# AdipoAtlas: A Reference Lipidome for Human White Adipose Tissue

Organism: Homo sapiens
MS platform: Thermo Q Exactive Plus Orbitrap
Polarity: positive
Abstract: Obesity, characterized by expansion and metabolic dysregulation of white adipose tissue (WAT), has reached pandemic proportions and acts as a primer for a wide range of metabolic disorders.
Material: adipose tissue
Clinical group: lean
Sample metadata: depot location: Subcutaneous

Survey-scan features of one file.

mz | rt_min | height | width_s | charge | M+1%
144.982 | 2.35 | 7.6e6 | 2 | - | -
415.211 | 2.42 | 5.2e7 | 16 | 1 | 26
460.269 | 2.42 | 2.4e7 | 17 | - | -
432.238 | 2.42 | 4.4e7 | 16 | 1 | 26
119.086 | 2.44 | 7.2e6 | 12 | 1 | 10
461.273 | 2.44 | 6.5e6 | 17 | - | -
158.027 | 2.48 | 7.3e6 | 20 | - | -
144.982 | 2.51 | 8.2e6 | 5 | - | -
144.982 | 2.56 | 8.1e6 | 6 | - | -
158.027 | 2.63 | 7.1e6 | 9 | - | -
144.982 | 2.66 | 7.7e6 | 5 | - | -
144.982 | 2.70 | 8.0e6 | 2 | - | -
158.027 | 2.72 | 6.9e6 | 7 | - | -
144.982 | 2.77 | 7.6e6 | 9 | - | -
158.027 | 2.86 | 7.4e6 | 3 | - | -
144.982 | 2.90 | 8.1e6 | 7 | - | -
158.027 | 2.92 | 6.8e6 | 3 | - | -
144.982 | 2.98 | 8.1e6 | 6 | - | -
158.027 | 3.11 | 7.6e6 | 12 | - | -
144.982 | 3.15 | 7.7e6 | 6 | - | -
158.027 | 3.31 | 7.7e6 | 24 | - | -
309.206 | 3.36 | 6.8e6 | 13 | 1 | 19
144.982 | 3.38 | 8.3e6 | 9 | - | -
144.982 | 3.44 | 7.7e6 | 7 | - | -
294.206 | 3.49 | 1.8e7 | 11 | 1 | 19
235.169 | 3.50 | 8.3e6 | 12 | 1 | 17
304.300 | 3.56 | 2.2e7 | 12 | 1 | 24
144.982 | 3.65 | 8.1e6 | 12 | - | -
211.109 | 3.75 | 7.8e6 | 11 | 1 | 8
267.172 | 3.77 | 3.3e7 | 11 | 1 | 12
158.027 | 3.79 | 8.5e6 | 29 | - | -
149.023 | 3.98 | 1.6e7 | 3 | - | -
286.274 | 4.00 | 1.7e7 | 12 | 1 | 18
308.256 | 4.00 | 1.2e7 | 12 | 1 | 18
149.023 | 4.08 | 1.0e8 | 4 | - | -
158.027 | 4.12 | 8.0e6 | 2 | - | -
149.023 | 4.17 | 1.8e8 | 3 | 1 | 8
100.076 | 4.17 | 6.4e6 | 54 | - | -
301.141 | 4.19 | 3.3e7 | 12 | 1 | 17
324.217 | 4.19 | 2.2e7 | 12 | 1 | 19
317.115 | 4.19 | 7.0e6 | 12 | 1 | 17
279.159 | 4.20 | 2.2e8 | 11 | 1 | 17
205.086 | 4.20 | 7.8e7 | 10 | 1 | 14
150.027 | 4.21 | 1.5e7 | 11 | 1 | 4
149.023 | 4.27 | 1.2e8 | 4 | - | -
158.027 | 4.45 | 8.5e6 | 24 | - | -
288.290 | 4.49 | 1.9e7 | 13 | 1 | 17
310.271 | 4.50 | 1.2e7 | 13 | 1 | 19
100.076 | 4.53 | 6.9e6 | 52 | - | -
144.982 | 4.63 | 8.5e6 | 20 | - | -
158.027 | 4.87 | 8.2e6 | 18 | - | -
158.027 | 4.91 | 8.0e6 | 3 | - | -
144.982 | 4.95 | 8.1e6 | 16 | - | -
322.272 | 4.96 | 5.6e7 | 16 | 1 | 20
300.290 | 4.97 | 1.3e8 | 13 | 1 | 19
282.279 | 4.97 | 3.2e7 | 12 | 1 | 18
158.027 | 4.98 | 8.3e6 | 5 | - | -
332.331 | 5.04 | 1.1e7 | 10 | 1 | 25
144.982 | 5.04 | 8.9e6 | 17 | - | -
544.340 | 5.04 | 7.1e6 | 12 | 1 | 32
158.027 | 5.12 | 8.7e6 | 10 | - | -
104.107 | 5.16 | 6.6e6 | 10 | 1 | 6
482.369 | 5.19 | 8.2e6 | 11 | 1 | 28
520.340 | 5.21 | 1.7e7 | 13 | 1 | 28
438.342 | 5.23 | 1.2e7 | 10 | 1 | 24
394.316 | 5.24 | 1.3e7 | 10 | 1 | 21
350.290 | 5.28 | 1.2e7 | 10 | 1 | 19
227.200 | 5.28 | 7.9e6 | 10 | 1 | 15
289.237 | 5.30 | 6.4e6 | 10 | 1 | 17
144.982 | 5.32 | 8.6e6 | 18 | - | -
158.027 | 5.34 | 8.8e6 | 22 | - | -
100.076 | 5.55 | 6.2e6 | 27 | - | -
158.027 | 5.58 | 8.7e6 | 9 | - | -
144.982 | 5.65 | 8.5e6 | 4 | - | -
158.027 | 5.74 | 9.7e6 | 4 | 1 | 7
216.085 | 5.74 | 6.3e6 | 50 | 1 | 12
144.982 | 5.75 | 8.8e6 | 9 | - | -
158.027 | 5.77 | 8.3e6 | 3 | - | -
158.027 | 5.82 | 8.3e6 | 4 | - | -
144.982 | 5.85 | 8.7e6 | 4 | - | -
496.340 | 5.86 | 1.2e7 | 13 | 1 | 24
158.027 | 5.88 | 8.8e6 | 7 | - | -
144.982 | 5.99 | 8.9e6 | 11 | - | -
100.076 | 6.00 | 6.5e6 | 6 | - | -
144.982 | 6.07 | 8.6e6 | 3 | - | -
403.361 | 6.07 | 6.3e6 | 12 | - | -
158.027 | 6.09 | 8.6e6 | 9 | - | -
100.076 | 6.11 | 6.5e6 | 10 | - | -
529.399 | 6.15 | 7.9e6 | 13 | 1 | 28
104.107 | 6.19 | 8.7e6 | 4 | - | -
104.107 | 6.21 | 1.1e7 | 2 | - | -
104.107 | 6.22 | 1.1e7 | 3 | - | -
496.340 | 6.31 | 8.1e7 | 13 | 1 | 26
518.322 | 6.31 | 1.2e7 | 11 | 1 | 26
104.107 | 6.32 | 1.7e7 | 3 | 1 | 6
158.027 | 6.37 | 9.0e6 | 20 | - | -
144.982 | 6.45 | 8.9e6 | 11 | - | -
158.027 | 6.55 | 9.6e6 | 6 | - | -
529.399 | 6.57 | 4.7e7 | 12 | 1 | 27
144.982 | 6.57 | 8.9e6 | 11 | - | -
551.381 | 6.57 | 6.6e6 | 10 | 1 | 28
104.107 | 6.57 | 1.7e7 | 3 | - | -
522.356 | 6.62 | 2.5e7 | 14 | 1 | 28
104.107 | 6.62 | 1.5e7 | 4 | - | -
104.107 | 6.65 | 1.3e7 | 3 | - | -
144.982 | 6.75 | 8.9e6 | 9 | - | -
280.263 | 6.76 | 8.9e6 | 9 | 1 | 19
158.027 | 6.77 | 9.6e6 | 13 | - | -
216.085 | 6.77 | 6.4e6 | 74 | - | -
420.332 | 6.95 | 1.8e7 | 9 | 1 | 23
144.982 | 6.95 | 9.2e6 | 10 | - | -
144.982 | 7.25 | 9.4e6 | 17 | - | -
144.982 | 7.40 | 9.3e6 | 5 | - | -
144.982 | 7.46 | 9.6e6 | 6 | - | -
214.090 | 7.48 | 1.4e8 | 314 | 1 | 0
158.027 | 7.48 | 9.9e6 | 48 | 1 | 7
144.982 | 7.54 | 9.6e6 | 4 | - | -
158.027 | 7.63 | 9.5e6 | 5 | - | -
100.076 | 7.77 | 6.5e6 | 5 | - | -
158.027 | 7.79 | 9.8e6 | 9 | - | -
158.027 | 7.90 | 9.8e6 | 7 | - | -
216.085 | 7.90 | 6.3e6 | 5 | - | -
144.982 | 7.91 | 9.7e6 | 15 | - | -
256.263 | 7.98 | 1.3e7 | 8 | 1 | 16
100.076 | 8.05 | 6.3e6 | 10 | - | -
144.982 | 8.10 | 1.0e7 | 12 | - | -
100.076 | 8.11 | 6.6e6 | 6 | - | -
144.982 | 8.18 | 9.7e6 | 8 | - | -
158.027 | 8.20 | 1.0e7 | 9 | 1 | 8
216.085 | 8.21 | 7.0e6 | 23 | - | -
144.982 | 8.24 | 9.6e6 | 3 | - | -
282.279 | 8.26 | 2.7e7 | 10 | 1 | 20
144.982 | 8.32 | 9.4e6 | 8 | - | -
216.085 | 8.34 | 6.8e6 | 9 | - | -
158.027 | 8.43 | 1.1e7 | 10 | - | -
158.027 | 8.47 | 9.3e6 | 7 | - | -
216.085 | 8.47 | 6.6e6 | 5 | - | -
144.982 | 8.49 | 9.6e6 | 4 | - | -
100.076 | 8.50 | 6.3e6 | 5 | - | -
524.371 | 8.57 | 2.8e7 | 13 | 1 | 28
546.353 | 8.57 | 6.5e6 | 10 | 1 | 28
353.266 | 8.66 | 8.0e6 | 9 | 1 | 21
158.027 | 8.67 | 1.1e7 | 9 | - | -
216.085 | 8.67 | 7.2e6 | 26 | 1 | 11
144.982 | 8.69 | 9.4e6 | 6 | - | -
100.076 | 8.79 | 6.8e6 | 28 | - | -
144.982 | 8.80 | 1.0e7 | 4 | - | -
379.282 | 8.84 | 1.8e7 | 11 | 1 | 23
158.027 | 9.05 | 1.0e7 | 6 | - | -
144.982 | 9.09 | 9.3e6 | 4 | - | -
518.457 | 9.12 | 1.1e7 | 11 | - | -
144.982 | 9.13 | 9.9e6 | 7 | - | -
158.027 | 9.21 | 1.0e7 | 2 | - | -
216.085 | 9.21 | 6.9e6 | 17 | - | -
158.027 | 9.27 | 1.0e7 | 4 | - | -
382.368 | 9.33 | 2.0e8 | 9 | 1 | 26
404.350 | 9.33 | 3.9e7 | 11 | 1 | 27
144.982 | 9.33 | 9.7e6 | 4 | - | -
165.091 | 9.41 | 1.3e7 | 5 | - | -
158.027 | 9.43 | 1.1e7 | 13 | - | -
216.085 | 9.43 | 7.3e6 | 11 | - | -
429.373 | 9.44 | 1.2e7 | 9 | 1 | 29
216.085 | 9.45 | 7.7e6 | 3 | - | -
158.027 | 9.54 | 9.9e6 | 3 | - | -
216.085 | 9.54 | 6.6e6 | 5 | - | -
144.982 | 9.61 | 1.0e7 | 21 | - | -
158.027 | 9.63 | 9.6e6 | 3 | - | -
158.027 | 9.82 | 1.1e7 | 5 | 1 | 7
409.331 | 9.84 | 6.2e6 | 10 | 1 | 27
158.027 | 9.88 | 9.9e6 | 3 | - | -
216.085 | 9.88 | 7.5e6 | 28 | - | -
144.982 | 9.92 | 1.0e7 | 15 | - | -
158.027 | 9.93 | 1.0e7 | 5 | - | -
158.027 | 10.03 | 1.0e7 | 4 | - | -
100.076 | 10.05 | 6.6e6 | 33 | - | -
565.404 | 10.11 | 7.2e6 | 9 | 1 | 43
444.404 | 10.14 | 9.8e7 | 10 | 1 | 28
144.982 | 10.14 | 8.2e6 | 3 | - | -
158.027 | 10.15 | 1.1e7 | 18 | - | -
466.386 | 10.17 | 7.8e7 | 10 | 1 | 29
216.085 | 10.17 | 7.6e6 | 9 | - | -
144.982 | 10.19 | 8.3e6 | 3 | - | -
216.085 | 10.24 | 7.1e6 | 5 | - | -
310.310 | 10.27 | 4.5e7 | 9 | 1 | 21
284.295 | 10.27 | 1.4e7 | 10 | - | -
149.023 | 10.27 | 9.8e6 | 4 | - | -
149.023 | 10.30 | 1.2e7 | 2 | 1 | 9
391.284 | 10.31 | 3.8e7 | 9 | 1 | 26
216.085 | 10.31 | 6.7e6 | 3 | - | -
216.085 | 10.34 | 7.5e6 | 5 | - | -
413.266 | 10.35 | 8.1e6 | 8 | 1 | 26
158.027 | 10.53 | 1.2e7 | 3 | 1 | 7
371.315 | 10.57 | 8.0e6 | 11 | 1 | 23
158.027 | 10.59 | 1.1e7 | 3 | - | -
144.982 | 10.59 | 1.0e7 | 2 | - | -
336.326 | 10.67 | 2.9e7 | 10 | 1 | 26
144.982 | 10.72 | 1.1e7 | 9 | 1 | 5
158.027 | 10.75 | 1.2e7 | 3 | - | -
216.085 | 10.76 | 7.6e6 | 22 | - | -
144.982 | 10.79 | 1.0e7 | 3 | - | -
